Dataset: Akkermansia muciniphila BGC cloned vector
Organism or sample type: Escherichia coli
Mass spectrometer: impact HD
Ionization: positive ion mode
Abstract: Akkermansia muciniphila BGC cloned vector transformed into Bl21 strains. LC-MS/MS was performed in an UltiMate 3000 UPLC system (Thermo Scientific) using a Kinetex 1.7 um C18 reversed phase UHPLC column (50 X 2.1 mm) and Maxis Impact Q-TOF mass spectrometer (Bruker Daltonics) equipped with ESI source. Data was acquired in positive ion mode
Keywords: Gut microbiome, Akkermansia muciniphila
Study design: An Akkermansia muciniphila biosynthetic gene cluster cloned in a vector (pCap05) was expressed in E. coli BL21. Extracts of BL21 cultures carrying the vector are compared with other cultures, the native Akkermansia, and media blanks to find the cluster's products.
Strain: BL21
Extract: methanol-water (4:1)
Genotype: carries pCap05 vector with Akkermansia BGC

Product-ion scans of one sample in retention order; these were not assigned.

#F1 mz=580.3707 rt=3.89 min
strong (>30%): 229.155 239.140
medium (5-30%): 70.067 240.140 211.145 183.150 230.160
weak (<5%): 352.224

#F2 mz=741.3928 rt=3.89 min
strong (>30%): 229.155
medium (5-30%): 183.151 211.145 70.067 400.165 303.110 275.114 274.133 155.083 439.295 230.160 344.186 302.124 231.124 326.206
weak (<5%): 302.156 583.324 625.376 512.286 147.075 360.191 230.118

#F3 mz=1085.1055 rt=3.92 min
strong (>30%): 344.183 926.498 583.327
medium (5-30%): 345.185 927.500 1083.552 638.349 584.328 1032.619 227.102 1033.607 848.456 360.189 472.239 455.267 639.350 454.224 409.241 439.288 823.422 928.499 933.538

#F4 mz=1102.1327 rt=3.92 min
strong (>30%): 344.183 926.496 1083.549 583.322 927.501
medium (5-30%): 1084.556 345.184 638.350 1032.606 472.241 227.105 229.156 848.445 1033.619 991.051 537.301 990.556 584.324 849.451 1025.567 928.511 639.359

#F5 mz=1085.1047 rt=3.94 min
strong (>30%): 344.182 926.498 583.326
medium (5-30%): 927.502 345.184 227.102 638.351 1083.555 472.244 1032.605 360.192 199.110 928.504 229.157 848.451 1033.613 409.245 823.416 537.308 584.329 849.467 594.314

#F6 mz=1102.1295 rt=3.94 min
strong (>30%): 344.183 926.495
medium (5-30%): 583.322 1084.557 1083.553 345.182 927.500 638.354 1032.607 1085.559 227.102 1033.615 928.511 990.548 584.328 848.450 326.206 472.235 229.153 342.180
weak (<5%): 948.479 1100.575

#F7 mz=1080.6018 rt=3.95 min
strong (>30%): 344.182 926.496 583.326
medium (5-30%): 227.101 927.497 345.186 823.421 638.350 584.327 472.238 380.179 824.432 594.314 360.194 245.114 326.206 199.109 229.156 682.394 473.272 576.304 725.426

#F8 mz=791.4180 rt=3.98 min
strong (>30%): 229.155 325.142 353.135
medium (5-30%): 439.293 326.145 183.150 354.138 450.191 563.273 211.145 230.158 791.426 70.067
weak (<5%): 263.142 360.190 184.149 535.282

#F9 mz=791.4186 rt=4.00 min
strong (>30%): 229.155 325.142 353.136 183.150
medium (5-30%): 439.291 326.145 450.188 230.160 258.064 211.143 563.261 354.132 791.416 326.207
weak (<5%): 263.142 451.193 583.323 440.294 230.115 184.150 383.225

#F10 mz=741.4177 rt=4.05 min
strong (>30%): 380.161 283.108 255.113
medium (5-30%): 493.243 381.164 284.112 227.118 465.249 494.248 256.116 231.169
weak (<5%): 606.329 382.167

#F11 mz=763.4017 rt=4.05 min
strong (>30%): 763.400
medium (5-30%): 463.289 745.393 664.328 646.329 284.116 381.167 380.163 229.153 244.128
weak (<5%): 283.108 285.115 364.222 665.336 409.210 382.170 464.293 70.067 494.245 296.198 608.340 746.383

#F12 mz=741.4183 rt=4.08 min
strong (>30%): 380.163 283.109 255.114
medium (5-30%): 381.164 493.246 284.113 256.115 227.120 229.155 183.150 231.171 606.331 211.145 285.113 465.251 324.230 86.098
weak (<5%): 259.118
